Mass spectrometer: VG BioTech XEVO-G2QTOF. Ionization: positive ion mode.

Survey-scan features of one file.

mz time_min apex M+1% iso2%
198.146 11.33 1.9e2 - -
541.219 11.33 1.4e2 - -
284.329 11.33 1.3e2 - -
70.065 11.33 1.3e2 - -
171.146 11.34 3.3e2 - -
235.180 11.34 2.9e2 - -
299.193 11.34 2.3e2 - -
184.136 11.34 2.2e2 - -
200.166 11.34 2.0e2 - -
226.179 11.34 1.7e2 - -
225.170 11.34 1.7e2 - -
782.516 11.34 1.5e2 - -
504.304 11.34 1.4e2 - -
235.134 11.34 1.4e2 - -
369.199 11.34 1.3e2 - -
365.170 11.35 3.9e2 - -
565.149 11.35 2.7e2 - -
413.174 11.35 2.1e2 - -
509.223 11.35 1.5e2 - -
102.091 11.35 1.5e2 - -
391.278 11.35 1.4e2 - -
237.167 11.35 1.4e2 - -
367.194 11.36 3.6e2 - -
251.183 11.36 1.8e2 - -
399.184 11.36 1.5e2 - -
191.957 11.39 2.6e2 - -
569.347 11.39 2.0e2 - -
236.139 11.39 1.8e2 - -
532.336 11.39 1.7e2 - -
647.231 11.41 3.2e2 - -
242.286 11.41 2.6e2 - -
656.282 11.41 2.3e2 - -
184.988 11.41 1.8e2 - -
336.197 11.41 1.3e2 - -
622.279 11.42 2.6e2 - -
527.218 11.42 2.1e2 - -
111.021 11.42 1.8e2 - -
142.097 11.42 1.5e2 - -
246.115 11.43 1.7e2 - -
236.961 11.43 1.3e2 - -
526.238 11.44 3.5e2 - -
635.412 11.44 1.4e2 - -
365.158 11.46 2.0e2 - -
351.181 11.47 2.3e2 - -
355.404 11.47 1.3e2 - -
349.181 11.48 3.8e2 - -
251.188 11.48 2.2e2 - -
507.222 11.48 2.1e2 - -
363.155 11.48 1.9e2 - -
152.109 11.48 1.8e2 - -
381.171 11.49 1.8e2 - -
326.374 11.49 1.3e2 - -
367.175 11.50 2.3e2 - -
631.104 11.50 2.0e2 - -
610.197 11.50 1.6e2 - -
112.093 11.50 1.2e2 - -
279.163 11.53 3.4e2 - -
479.827 11.53 3.4e2 - -
167.034 11.53 3.2e2 - -
491.292 11.53 2.9e2 - -
100.076 11.53 2.0e2 - -
279.095 11.53 1.5e2 - -
986.666 11.53 1.2e2 - -
468.280 11.55 3.8e2 - -
943.622 11.55 3.4e2 - -
534.310 11.55 2.1e2 95 -
986.627 11.55 1.5e2 - -
1029.666 11.55 1.4e2 - -
854.591 11.56 3.9e2 - -
942.642 11.56 3.0e2 - -
207.162 11.56 2.2e2 - -
832.618 11.56 1.6e2 - -
191.963 11.56 1.5e2 - -
501.824 11.56 1.5e2 - -
383.184 11.56 1.5e2 - -
678.480 11.58 4.0e2 68 -
744.578 11.58 3.2e2 - -
920.682 11.58 1.5e2 - -
590.432 11.60 1.7e2 - -
182.184 11.60 1.5e2 - -
534.334 11.60 1.4e2 - -
59.061 11.60 1.3e2 - -
479.820 11.61 4.0e2 - -
512.313 11.61 3.1e2 - -
679.463 11.61 2.9e2 - -
102.094 11.61 2.1e2 - -
70.064 11.61 2.0e2 - -
811.514 11.61 2.0e2 - -
812.547 11.61 1.3e2 - -
501.342 11.63 3.7e2 - -
367.188 11.63 3.2e2 - -
502.341 11.63 2.6e2 - -
458.319 11.63 2.1e2 - -
170.099 11.63 2.0e2 - -
236.145 11.63 1.7e2 - -
745.592 11.63 1.5e2 - -
379.147 11.63 1.4e2 - -
409.169 11.66 1.9e2 - -
251.187 11.66 1.7e2 - -
103.957 11.66 1.2e2 - -
